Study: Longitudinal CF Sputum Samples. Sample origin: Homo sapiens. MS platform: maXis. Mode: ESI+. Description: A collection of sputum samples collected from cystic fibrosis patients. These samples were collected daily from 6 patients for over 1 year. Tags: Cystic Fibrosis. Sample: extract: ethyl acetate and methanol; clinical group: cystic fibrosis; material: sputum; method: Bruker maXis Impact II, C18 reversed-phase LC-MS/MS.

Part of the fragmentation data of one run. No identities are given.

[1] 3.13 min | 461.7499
peakList <- data.frame(MZ = c(86.0995, 136.0773, 187.1428, 200.1390, 201.1230, 215.1390, 227.1002, 229.1220, 354.1734, 461.7440),
  RelativeIntensity = c(53, 63, 28, 79, 55, 100, 29, 42, 34, 30))

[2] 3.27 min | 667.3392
peakList <- data.frame(MZ = c(197.1291, 216.0975, 230.1137, 231.1172, 297.1535, 325.1472, 343.1936, 486.2777, 665.3271, 665.3900),
  RelativeIntensity = c(7, 9, 100, 15, 39, 21, 10, 8, 9, 9))

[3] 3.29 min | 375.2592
peakList <- data.frame(MZ = c(83.0549, 86.1017, 110.0750, 120.0858, 129.0673, 132.1041, 158.1186, 197.1283, 215.1408, 216.1422),
  RelativeIntensity = c(44, 24, 29, 27, 26, 33, 55, 65, 100, 24))

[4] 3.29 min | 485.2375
peakList <- data.frame(MZ = c(120.0801, 129.1012, 136.0755, 147.1134, 201.1200, 217.0830, 226.1247, 245.0751, 260.1954, 403.8850),
  RelativeIntensity = c(37, 42, 22, 45, 25, 100, 21, 19, 35, 18))

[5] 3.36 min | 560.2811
peakList <- data.frame(MZ = c(86.1002, 136.0751, 159.0943, 166.0832, 171.1151, 173.0895, 201.0863, 201.1235, 229.1600, 247.1094),
  RelativeIntensity = c(19, 11, 16, 14, 11, 18, 22, 21, 16, 100))

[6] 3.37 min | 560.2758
peakList <- data.frame(MZ = c(129.1030, 200.1388, 201.0858, 201.1246, 227.0889, 244.0915, 247.1096, 248.1156, 298.1483, 330.1707),
  RelativeIntensity = c(14, 20, 27, 22, 12, 15, 100, 11, 11, 13))

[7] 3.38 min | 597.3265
peakList <- data.frame(MZ = c(110.0727, 157.0977, 229.1573, 320.1267, 389.2094, 475.1420, 509.2612, 594.2952, 595.8233, 597.3285),
  RelativeIntensity = c(16, 12, 76, 11, 12, 12, 11, 18, 11, 100))

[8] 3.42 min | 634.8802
peakList <- data.frame(MZ = c(129.1039, 242.1461, 295.1617, 302.1694, 330.1759, 398.2726, 445.2206, 575.3570, 633.3323, 634.8844),
  RelativeIntensity = c(20, 16, 13, 13, 14, 35, 12, 15, 37, 100))

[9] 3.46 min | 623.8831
peakList <- data.frame(MZ = c(283.1412, 378.1614, 472.6828, 496.3543, 504.2545, 587.7628, 622.0291, 622.2633, 622.3184, 623.8863),
  RelativeIntensity = c(4, 5, 4, 5, 4, 4, 100, 5, 6, 22))

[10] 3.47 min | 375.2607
peakList <- data.frame(MZ = c(83.0517, 86.1005, 98.0996, 116.0734, 116.1092, 120.0863, 129.1040, 158.1185, 229.1547, 269.1188),
  RelativeIntensity = c(55, 13, 30, 29, 23, 10, 18, 100, 9, 10))

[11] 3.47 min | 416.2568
peakList <- data.frame(MZ = c(86.1006, 129.1037, 156.0779, 200.1401, 201.1231, 225.1655, 229.1186, 270.1909, 355.2779, 383.2735),
  RelativeIntensity = c(26, 31, 100, 94, 44, 30, 37, 26, 68, 88))

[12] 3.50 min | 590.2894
peakList <- data.frame(MZ = c(136.0764, 182.0838, 187.0713, 193.0974, 239.1023, 293.1125, 350.1394, 421.2168, 439.2254, 531.2091),
  RelativeIntensity = c(39, 43, 18, 25, 100, 33, 22, 27, 41, 19))

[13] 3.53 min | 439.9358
peakList <- data.frame(MZ = c(86.0993, 110.0757, 129.1037, 215.1391, 227.1149, 229.1572, 231.1257, 270.1921, 355.2849, 383.2798),
  RelativeIntensity = c(31, 26, 34, 100, 48, 41, 28, 27, 33, 28))

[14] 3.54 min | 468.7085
peakList <- data.frame(MZ = c(86.1015, 129.1045, 130.0672, 132.0829, 159.0918, 170.0609, 190.0676, 240.1342, 260.1973, 460.1934),
  RelativeIntensity = c(19, 89, 29, 24, 100, 65, 40, 40, 37, 19))

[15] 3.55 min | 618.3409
peakList <- data.frame(MZ = c(129.1049, 229.1574, 333.1888, 353.1803, 387.2257, 427.2314, 504.2608, 580.3387, 616.3742, 618.3429),
  RelativeIntensity = c(16, 11, 13, 11, 19, 11, 15, 21, 16, 100))

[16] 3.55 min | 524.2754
peakList <- data.frame(MZ = c(86.1008, 171.1131, 173.1295, 201.1313, 223.1105, 229.1151, 229.1542, 235.1122, 251.1008, 260.1053),
  RelativeIntensity = c(34, 23, 24, 30, 83, 25, 100, 41, 20, 31))

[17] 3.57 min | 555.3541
peakList <- data.frame(MZ = c(102.0564, 147.1176, 201.1201, 218.1486, 229.1563, 235.1095, 297.1510, 325.1458, 496.3727, 555.3527),
  RelativeIntensity = c(21, 15, 10, 11, 23, 8, 9, 16, 9, 100))

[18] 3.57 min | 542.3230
peakList <- data.frame(MZ = c(120.0840, 166.0860, 185.1628, 229.1564, 249.1210, 251.1013, 267.1354, 277.1161, 378.1611, 436.2433),
  RelativeIntensity = c(100, 45, 79, 48, 76, 58, 100, 73, 49, 100))

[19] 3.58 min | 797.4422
peakList <- data.frame(MZ = c(229.1537, 438.1982, 456.2120, 471.2531, 482.2557, 483.2579, 551.2803, 569.2921, 570.2979, 797.4341),
  RelativeIntensity = c(10, 9, 10, 17, 26, 8, 9, 28, 15, 100))

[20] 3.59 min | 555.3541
peakList <- data.frame(MZ = c(129.1045, 147.1134, 173.1273, 215.1370, 218.1516, 258.1458, 297.1556, 315.1609, 325.1481, 555.3544),
  RelativeIntensity = c(9, 9, 7, 7, 11, 15, 15, 8, 10, 100))

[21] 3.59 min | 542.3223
peakList <- data.frame(MZ = c(120.0849, 166.0875, 249.1248, 267.1333, 268.1378, 277.1166, 278.1213, 378.1662, 436.2477, 436.7520),
  RelativeIntensity = c(34, 29, 100, 99, 31, 99, 26, 42, 31, 37))

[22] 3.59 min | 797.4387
peakList <- data.frame(MZ = c(229.1543, 456.2035, 464.2494, 471.2496, 482.2621, 551.2790, 567.2072, 569.2914, 570.2915, 797.4393),
  RelativeIntensity = c(22, 9, 18, 17, 13, 9, 10, 27, 14, 100))

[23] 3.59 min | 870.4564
peakList <- data.frame(MZ = c(398.1609, 497.2394, 622.2879, 628.3236, 629.3263, 640.2864, 721.3541, 739.3688, 740.3630, 870.4537),
  RelativeIntensity = c(35, 18, 15, 100, 22, 21, 14, 22, 19, 48))

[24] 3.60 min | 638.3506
peakList <- data.frame(MZ = c(136.0785, 143.0862, 187.1074, 215.1398, 249.1579, 311.1685, 312.1726, 339.1640, 424.2530, 636.3664),
  RelativeIntensity = c(18, 16, 100, 16, 16, 40, 17, 43, 18, 17))

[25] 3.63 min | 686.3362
peakList <- data.frame(MZ = c(229.1543, 327.1283, 342.2364, 345.1393, 440.2146, 441.2080, 458.2247, 679.8513, 679.9912, 686.3354),
  RelativeIntensity = c(100, 64, 27, 81, 95, 44, 95, 39, 23, 37))

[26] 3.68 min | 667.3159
peakList <- data.frame(MZ = c(159.0948, 160.1036, 189.1261, 302.1143, 416.1599, 417.1532, 658.7990, 659.3000, 665.3259, 667.3157),
  RelativeIntensity = c(70, 19, 52, 26, 22, 26, 35, 24, 19, 100))

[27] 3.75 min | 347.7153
peakList <- data.frame(MZ = c(86.1006, 110.0733, 120.0823, 132.1046, 136.0826, 178.1339, 223.1557, 251.1514, 302.1557, 344.1703),
  RelativeIntensity = c(43, 100, 27, 25, 23, 38, 78, 92, 21, 36))

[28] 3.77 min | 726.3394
peakList <- data.frame(MZ = c(129.1016, 185.1645, 213.1580, 240.1315, 322.1362, 699.2736, 718.3218, 723.3610, 723.7181, 726.3381),
  RelativeIntensity = c(6, 13, 15, 5, 6, 5, 5, 9, 7, 100))

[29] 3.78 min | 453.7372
peakList <- data.frame(MZ = c(173.1297, 202.1258, 230.0758, 249.1249, 254.1576, 281.1090, 288.2014, 343.1607, 417.2450, 451.2325),
  RelativeIntensity = c(100, 44, 67, 57, 50, 45, 46, 55, 44, 68))

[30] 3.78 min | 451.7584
peakList <- data.frame(MZ = c(120.0825, 173.1292, 184.0725, 185.0570, 202.0823, 230.0749, 277.1178, 304.1604, 401.2218, 417.2424),
  RelativeIntensity = c(56, 100, 27, 34, 44, 63, 29, 31, 36, 79))
